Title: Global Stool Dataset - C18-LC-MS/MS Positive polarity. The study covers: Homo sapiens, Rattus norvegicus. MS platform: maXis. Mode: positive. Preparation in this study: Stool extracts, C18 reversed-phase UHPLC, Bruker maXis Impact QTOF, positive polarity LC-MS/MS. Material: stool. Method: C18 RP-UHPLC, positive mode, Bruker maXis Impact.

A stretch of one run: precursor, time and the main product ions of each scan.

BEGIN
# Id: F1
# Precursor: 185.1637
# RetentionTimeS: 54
170.0592 = 21;
155.0596 = 19;
146.0572 = 46;
144.0807 = 60;
143.0709 = 100;
142.0623 = 26;
128.1052 = 19;
118.0646 = 76;
117.0574 = 32;
116.0575 = 20;
115.0535 = 38;
114.0344 = 15;
97.9664 = 18;
91.0553 = 15
END

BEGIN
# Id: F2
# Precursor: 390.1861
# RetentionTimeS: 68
309.1800 = 100;
307.1638 = 53;
243.1316 = 32;
231.0971 = 45;
230.1376 = 98;
216.1213 = 72;
212.1271 = 37;
210.1134 = 30;
198.1118 = 32;
197.1275 = 46;
195.0769 = 51;
167.0798 = 32;
164.1065 = 43;
150.0885 = 46
END

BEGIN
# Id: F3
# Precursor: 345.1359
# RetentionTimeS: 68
327.1218 = 28;
302.1329 = 21;
284.1100 = 29;
259.1245 = 18;
258.0967 = 21;
236.1263 = 21;
210.1100 = 19;
202.1024 = 20;
194.0593 = 21;
183.1156 = 19;
136.0738 = 100;
134.0599 = 19;
132.0455 = 36;
119.0503 = 27
END

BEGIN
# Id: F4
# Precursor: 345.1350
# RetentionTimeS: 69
328.1224 = 23;
327.1187 = 60;
302.1210 = 23;
284.1105 = 21;
276.0418 = 17;
259.1183 = 20;
257.1035 = 18;
242.0921 = 23;
152.0705 = 18;
136.0741 = 100;
132.0446 = 28;
123.0909 = 18;
121.0747 = 17;
116.0678 = 17
END

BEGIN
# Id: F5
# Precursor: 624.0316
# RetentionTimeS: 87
624.0374 = 5;
622.0293 = 100;
558.0176 = 6;
541.0063 = 3;
540.0052 = 16;
477.9875 = 7;
475.9921 = 5;
455.9861 = 5;
413.9763 = 4;
393.9687 = 6
END

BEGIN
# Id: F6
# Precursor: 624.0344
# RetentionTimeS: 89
622.0291 = 100;
558.0144 = 5;
540.0038 = 16;
477.9886 = 9;
475.9904 = 3;
455.9854 = 4;
393.9683 = 4
END

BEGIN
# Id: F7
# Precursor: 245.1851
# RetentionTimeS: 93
201.0771 = 29;
170.0585 = 40;
168.0765 = 24;
160.0715 = 29;
157.0278 = 24;
156.0795 = 100;
155.1190 = 36;
146.0586 = 63;
144.0789 = 41;
132.0805 = 32;
130.0864 = 27;
130.0671 = 32;
128.0619 = 27;
103.0578 = 34
END

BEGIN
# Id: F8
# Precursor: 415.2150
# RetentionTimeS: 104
298.1794 = 16;
271.1345 = 16;
245.1114 = 23;
229.1531 = 100;
227.1057 = 18;
223.0575 = 23;
201.1298 = 25;
187.1092 = 18;
183.1491 = 18;
173.0976 = 22;
160.0763 = 23;
159.0805 = 36;
141.0633 = 18;
102.0541 = 40
END

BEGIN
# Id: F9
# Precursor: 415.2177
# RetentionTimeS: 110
282.1922 = 10;
230.1534 = 22;
229.1545 = 100;
228.0835 = 12;
214.1284 = 10;
208.0598 = 63;
193.0924 = 10;
190.0470 = 34;
185.0869 = 10;
163.0581 = 12;
162.0539 = 52;
159.0745 = 19;
141.0648 = 18;
124.0411 = 10
END

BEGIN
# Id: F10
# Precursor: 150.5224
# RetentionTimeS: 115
138.0217 = 51;
138.0031 = 26;
137.0826 = 100;
137.0159 = 56;
136.0767 = 20;
134.0459 = 45;
133.0372 = 19;
111.0130 = 21;
109.0865 = 16;
109.0531 = 16;
108.0808 = 78;
105.0449 = 17;
96.0597 = 16;
94.0696 = 36
END

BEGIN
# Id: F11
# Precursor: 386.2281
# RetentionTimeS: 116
386.2263 = 100;
340.2221 = 38;
292.1190 = 28;
208.1495 = 25;
196.0244 = 26;
182.0657 = 33;
181.1317 = 23;
162.0547 = 45;
156.0759 = 34;
136.0756 = 30;
129.1064 = 31;
126.0503 = 24;
110.0702 = 78;
95.0628 = 32
END

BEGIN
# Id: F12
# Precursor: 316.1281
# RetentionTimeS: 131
288.2076 = 18;
268.1434 = 17;
231.0724 = 17;
209.0890 = 20;
199.1790 = 32;
192.1071 = 21;
188.0676 = 18;
182.0484 = 23;
166.1088 = 17;
159.1111 = 100;
150.0677 = 19;
146.0608 = 22;
129.1028 = 25;
128.1074 = 19
END

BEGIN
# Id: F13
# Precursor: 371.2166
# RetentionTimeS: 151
343.1604 = 24;
287.1050 = 23;
259.0845 = 28;
239.1586 = 28;
215.1393 = 100;
215.0994 = 27;
195.0659 = 24;
180.0777 = 26;
161.0697 = 23;
160.0731 = 25;
159.1147 = 25;
148.1102 = 27;
136.0751 = 42;
129.1033 = 26
END

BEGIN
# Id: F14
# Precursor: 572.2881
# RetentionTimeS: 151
326.1747 = 26;
302.1382 = 20;
276.1407 = 34;
259.1023 = 21;
258.1338 = 29;
245.1169 = 20;
229.1532 = 21;
229.1155 = 20;
215.1385 = 100;
201.1227 = 24;
189.0861 = 20;
187.1048 = 35;
143.1186 = 30;
116.0700 = 21
END

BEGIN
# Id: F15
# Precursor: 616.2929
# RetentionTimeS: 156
287.0968 = 56;
247.1278 = 21;
242.0685 = 22;
238.0268 = 20;
229.1522 = 26;
225.0851 = 19;
217.1178 = 100;
187.1081 = 20;
186.0860 = 22;
174.0735 = 23;
173.0757 = 20;
172.0717 = 39;
156.0746 = 27;
130.0827 = 19
END

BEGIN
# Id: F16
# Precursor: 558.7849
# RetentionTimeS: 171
347.2052 = 27;
304.1707 = 30;
299.1693 = 35;
247.1335 = 25;
244.0937 = 45;
228.1307 = 42;
214.1195 = 34;
201.1249 = 30;
200.1414 = 32;
187.1088 = 34;
186.1246 = 63;
185.1270 = 56;
169.0936 = 32;
157.1327 = 100
END

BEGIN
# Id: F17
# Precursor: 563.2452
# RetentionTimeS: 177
356.1242 = 15;
279.1687 = 15;
264.1422 = 26;
263.1381 = 100;
229.1169 = 16;
214.0845 = 15;
190.0801 = 36;
189.1196 = 19;
173.0545 = 18;
171.0706 = 18;
159.0676 = 15;
157.0949 = 17;
145.0573 = 22;
136.0735 = 29
END

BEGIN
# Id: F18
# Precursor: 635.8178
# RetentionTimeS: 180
538.2520 = 32;
469.2076 = 20;
451.1902 = 25;
271.1433 = 24;
244.1239 = 19;
226.1195 = 22;
217.1205 = 24;
217.0799 = 20;
213.0880 = 33;
209.0932 = 23;
186.0913 = 23;
157.0973 = 21;
136.0752 = 25;
129.0999 = 100
END

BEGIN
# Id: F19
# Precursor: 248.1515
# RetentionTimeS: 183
226.0924 = 20;
225.0905 = 100;
210.0664 = 19;
207.0796 = 9;
182.0710 = 12;
181.0630 = 7;
179.0845 = 10;
155.1172 = 66;
131.0490 = 15;
120.0564 = 10;
113.0702 = 10;
112.1109 = 22;
107.0487 = 11;
103.0536 = 7
END

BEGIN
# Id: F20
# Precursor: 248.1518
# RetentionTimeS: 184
226.0930 = 17;
225.0904 = 100;
210.0667 = 22;
207.0797 = 7;
197.0956 = 7;
182.0718 = 9;
179.0844 = 11;
155.1176 = 60;
131.0489 = 15;
120.0562 = 9;
113.0703 = 11;
112.1117 = 18;
107.0490 = 12;
104.0621 = 7
END

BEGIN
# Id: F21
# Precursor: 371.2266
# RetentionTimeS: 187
369.1679 = 22;
215.1463 = 23;
214.1509 = 26;
214.1087 = 23;
197.1261 = 65;
196.1460 = 100;
183.1119 = 23;
143.1142 = 24;
136.0734 = 39;
132.1028 = 33;
129.0646 = 28;
120.0835 = 29;
110.0715 = 40;
93.0676 = 22
END

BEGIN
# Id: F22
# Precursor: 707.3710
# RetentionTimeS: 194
707.3698 = 66;
588.3096 = 41;
447.2187 = 49;
429.2092 = 38;
404.1936 = 40;
328.1595 = 52;
318.1796 = 57;
300.1628 = 49;
261.1575 = 58;
257.1229 = 78;
233.1627 = 100;
200.1012 = 71;
191.0993 = 63;
120.0803 = 76
END

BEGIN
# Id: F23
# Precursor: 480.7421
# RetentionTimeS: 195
235.1404 = 30;
230.1263 = 30;
229.1500 = 35;
226.1224 = 32;
215.1375 = 100;
213.0830 = 28;
182.0890 = 28;
180.0994 = 43;
159.0858 = 30;
136.0758 = 69;
132.0809 = 29;
130.0652 = 29;
129.1020 = 90;
120.0805 = 41
END

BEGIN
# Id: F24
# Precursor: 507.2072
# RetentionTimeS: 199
264.1408 = 17;
263.1386 = 100;
245.0778 = 10;
217.0820 = 10;
215.1387 = 9;
199.0685 = 13;
185.0917 = 11;
181.0592 = 16;
166.0860 = 9;
136.0718 = 9;
129.1020 = 10;
120.0799 = 10;
110.0727 = 9;
102.0548 = 7
END

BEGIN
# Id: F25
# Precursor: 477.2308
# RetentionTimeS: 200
477.2291 = 100;
259.1282 = 3;
258.1213 = 11;
243.1298 = 5;
230.1273 = 15;
229.1213 = 4;
187.0857 = 9;
159.0894 = 6;
157.1325 = 4;
144.0802 = 4;
136.0745 = 7;
130.0654 = 4;
129.1038 = 6;
99.0549 = 5
END

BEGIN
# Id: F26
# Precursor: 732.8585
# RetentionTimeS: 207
688.3738 = 34;
429.2113 = 35;
347.2054 = 45;
288.1551 = 65;
274.1144 = 32;
260.1388 = 56;
247.1222 = 34;
229.1562 = 38;
199.0726 = 34;
187.1053 = 76;
175.1199 = 32;
159.1108 = 99;
159.0894 = 100;
132.0795 = 40
END

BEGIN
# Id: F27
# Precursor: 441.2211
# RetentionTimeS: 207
423.2155 = 21;
405.2018 = 35;
357.1762 = 60;
279.1707 = 31;
230.1392 = 100;
215.1384 = 54;
213.1264 = 28;
206.1104 = 26;
201.1211 = 36;
196.1350 = 23;
166.0841 = 48;
164.1037 = 39;
120.0810 = 52;
116.0709 = 20
END

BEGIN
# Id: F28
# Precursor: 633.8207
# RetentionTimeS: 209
383.1668 = 7;
371.1932 = 7;
355.1728 = 6;
312.1315 = 7;
300.1554 = 20;
272.1615 = 5;
235.1181 = 7;
211.1427 = 5;
188.1115 = 11;
187.1068 = 100;
187.0707 = 30;
183.1486 = 6;
159.0760 = 21;
110.0706 = 25
END

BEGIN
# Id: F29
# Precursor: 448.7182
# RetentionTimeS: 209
393.2143 = 23;
326.1441 = 18;
324.1862 = 40;
323.1827 = 100;
303.1407 = 35;
278.1589 = 33;
202.0817 = 20;
196.1199 = 24;
195.1114 = 40;
187.1084 = 32;
180.1009 = 24;
166.0865 = 18;
136.0745 = 67;
120.0790 = 26
END

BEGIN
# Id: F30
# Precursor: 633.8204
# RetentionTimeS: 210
383.1662 = 16;
381.2118 = 13;
371.1903 = 9;
300.1556 = 24;
285.1192 = 8;
279.1257 = 9;
235.1071 = 9;
188.1089 = 22;
187.1066 = 100;
187.0692 = 18;
171.1136 = 9;
159.0756 = 24;
136.0754 = 12;
110.0701 = 21
END
